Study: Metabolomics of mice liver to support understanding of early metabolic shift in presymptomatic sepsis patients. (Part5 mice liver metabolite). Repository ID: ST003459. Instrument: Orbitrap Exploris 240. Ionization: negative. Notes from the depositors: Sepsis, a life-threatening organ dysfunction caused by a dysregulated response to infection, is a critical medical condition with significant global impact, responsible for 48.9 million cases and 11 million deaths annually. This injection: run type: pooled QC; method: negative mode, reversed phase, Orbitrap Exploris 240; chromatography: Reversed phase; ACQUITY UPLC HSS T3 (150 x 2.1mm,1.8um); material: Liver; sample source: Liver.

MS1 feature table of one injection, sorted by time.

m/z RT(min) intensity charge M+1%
183.848 1.32 1.2e5 - -
199.805 1.32 1.1e5 - -
187.861 1.32 9.9e4 - -
277.905 1.32 9.2e4 - -
185.845 1.32 7.8e4 - -
271.915 1.32 6.8e4 - -
293.968 1.32 6.3e4 - -
189.858 1.32 5.7e4 - -
265.929 1.32 5.5e4 - -
214.997 1.32 5.2e4 - -
265.015 1.32 5.0e4 - -
158.847 1.32 4.8e4 - -
296.917 1.32 4.4e4 - -
219.009 1.32 4.2e4 - -
119.035 1.33 2.2e5 - -
177.041 1.33 8.7e4 - -
220.083 1.34 2.5e5 1 11
344.948 1.34 2.1e5 1 13
347.861 1.34 2.0e5 - -
345.864 1.34 2.0e5 - -
216.099 1.34 2.0e5 - -
175.072 1.34 1.8e5 - -
233.078 1.34 1.7e5 - -
274.919 1.34 1.6e5 - -
283.939 1.34 1.6e5 - -
145.062 1.34 1.4e5 - -
257.819 1.34 1.3e5 - -
170.833 1.34 1.3e5 - -
284.947 1.34 1.2e5 - -
319.000 1.34 1.2e5 1 14
266.088 1.34 1.0e5 - -
313.881 1.34 9.7e4 - -
382.921 1.34 7.9e4 - -
380.924 1.34 7.9e4 - -
254.986 1.34 7.5e4 - -
172.830 1.34 7.5e4 - -
384.073 1.34 6.0e4 - -
369.898 1.34 5.9e4 - -
365.086 1.34 4.9e4 - -
307.892 1.34 4.9e4 - -
230.151 1.34 4.8e4 - -
152.996 1.34 4.2e4 - -
354.976 1.34 3.9e4 - -
152.002 1.35 2.1e5 - -
110.976 1.35 1.3e5 - -
290.172 1.35 5.2e4 - -
453.974 1.35 4.3e4 - -
332.893 1.35 3.9e4 - -
200.882 1.35 3.8e4 - -
368.059 1.36 2.4e5 1 16
114.031 1.36 9.2e4 - -
300.040 1.38 1.9e5 - -
189.957 1.38 1.8e5 - -
181.925 1.38 1.0e5 - -
225.934 1.38 9.9e4 - -
235.962 1.38 6.8e4 - -
254.935 1.38 6.0e4 - -
219.899 1.38 5.8e4 - -
274.152 1.38 5.0e4 - -
161.004 1.38 4.8e4 - -
97.004 1.38 4.8e4 - -
256.933 1.38 3.9e4 - -
152.120 1.39 1.9e5 - -
166.029 1.39 1.0e5 - -
102.949 1.40 2.7e5 - -
146.082 1.40 2.5e5 - -
126.881 1.40 1.8e5 - -
136.910 1.40 1.4e5 - -
170.871 1.40 1.3e5 - -
128.878 1.40 1.2e5 - -
180.974 1.40 1.1e5 - -
339.838 1.40 1.0e5 1 19
273.121 1.40 6.9e4 - -
105.019 1.40 6.4e4 - -
315.949 1.40 5.3e4 - -
246.955 1.40 4.1e4 - -
261.073 1.41 2.6e5 - -
558.065 1.41 1.3e5 1 16
172.868 1.41 9.6e4 - -
180.900 1.41 8.8e4 - -
246.110 1.41 7.3e4 - -
215.067 1.41 6.9e4 - -
238.858 1.41 5.2e4 - -
138.907 1.41 4.6e4 - -
210.884 1.41 3.9e4 - -
207.837 1.43 2.8e5 - -
205.840 1.43 2.5e5 - -
219.846 1.43 1.8e5 - -
197.808 1.43 1.5e5 - -
233.078 1.43 1.5e5 - -
221.843 1.43 1.2e5 - -
343.995 1.43 1.0e5 1 19
163.847 1.43 1.0e5 - -
219.863 1.43 1.0e5 - -
161.850 1.43 9.8e4 - -
209.834 1.43 8.4e4 - -
199.899 1.43 7.2e4 - -
187.874 1.43 6.8e4 - -
511.792 1.43 6.0e4 - -
129.867 1.43 5.7e4 - -
465.787 1.43 5.2e4 - -
301.905 1.43 4.9e4 - -
189.870 1.43 4.6e4 - -
165.844 1.43 3.9e4 - -
213.873 1.43 3.8e4 - -
476.003 1.44 1.6e5 - -
503.948 1.44 1.0e5 - -
501.951 1.44 9.9e4 - -
302.147 1.44 9.9e4 - -
440.026 1.44 7.5e4 - -
161.046 1.46 2.7e5 1 8
486.032 1.46 1.2e5 - -
400.092 1.46 7.5e4 - -
441.033 1.46 7.3e4 1 25
185.057 1.46 5.0e4 - -
283.078 1.47 2.4e5 - -
259.986 1.47 2.3e5 - -
417.917 1.47 1.9e5 1 22
220.083 1.47 1.6e5 - -
219.099 1.47 1.6e5 - -
249.957 1.47 1.4e5 - -
142.051 1.47 1.2e5 - -
239.930 1.47 1.1e5 - -
214.989 1.47 1.0e5 - -
203.067 1.47 1.0e5 - -
266.088 1.47 9.6e4 - -
246.110 1.47 8.4e4 - -
267.994 1.48 1.4e5 - -
247.962 1.50 1.6e5 - -
308.971 1.50 1.4e5 - -
319.000 1.50 1.3e5 1 12
380.924 1.50 1.1e5 - -
119.035 1.50 1.0e5 - -
382.921 1.50 9.3e4 - -
503.948 1.50 9.1e4 - -
501.951 1.50 8.9e4 - -
429.997 1.50 6.6e4 - -
230.023 1.50 4.2e4 - -
310.968 1.50 3.9e4 - -
354.976 1.51 2.6e5 - -
365.005 1.51 1.3e5 - -
356.973 1.51 7.8e4 - -
178.880 1.51 6.2e4 - -
197.902 1.53 2.7e5 - -
205.840 1.53 2.6e5 - -
219.845 1.53 1.7e5 - -
161.850 1.53 1.1e5 - -
199.899 1.53 1.0e5 - -
123.902 1.53 9.6e4 - -
219.863 1.53 8.9e4 - -
238.875 1.53 8.4e4 - -
209.834 1.53 8.3e4 - -
153.913 1.53 7.9e4 - -
248.904 1.53 7.9e4 - -
129.867 1.53 6.5e4 - -
271.895 1.53 6.4e4 - -
189.870 1.53 6.1e4 - -
148.879 1.53 5.9e4 - -
228.846 1.53 5.7e4 - -
220.909 1.53 4.5e4 - -
213.873 1.53 4.3e4 - -
230.843 1.53 4.3e4 - -
123.878 1.53 4.3e4 - -
141.913 1.53 4.1e4 - -
291.952 1.53 4.1e4 - -
281.924 1.53 4.0e4 - -
158.908 1.53 3.9e4 - -
143.884 1.53 3.8e4 - -
133.907 1.54 6.2e4 - -
463.793 1.54 4.6e4 - -
293.885 1.54 4.5e4 - -
232.932 1.55 2.3e5 - -
130.062 1.55 2.1e5 - -
261.073 1.55 2.0e5 - -
188.941 1.55 1.8e5 - -
233.930 1.55 1.7e5 - -
216.099 1.55 1.7e5 - -
177.903 1.55 1.7e5 - -
203.067 1.55 1.7e5 - -
170.941 1.55 1.5e5 - -
428.092 1.55 1.4e5 - -
159.078 1.55 1.2e5 - -
479.000 1.55 1.1e5 - -
229.937 1.55 1.1e5 - -
549.168 1.55 1.0e5 1 21
157.931 1.55 1.0e5 - -
299.098 1.55 9.5e4 - -
185.057 1.55 9.3e4 - -
154.947 1.55 8.0e4 - -
185.947 1.55 8.0e4 - -
175.942 1.55 7.6e4 - -
196.941 1.55 5.5e4 - -
141.936 1.55 5.3e4 - -
142.051 1.55 4.9e4 - -
277.976 1.55 4.5e4 - -
189.940 1.55 4.5e4 - -
191.020 1.56 2.1e5 - -
254.015 1.56 1.8e5 - -
287.002 1.56 1.8e5 - -
129.019 1.56 1.4e5 - -
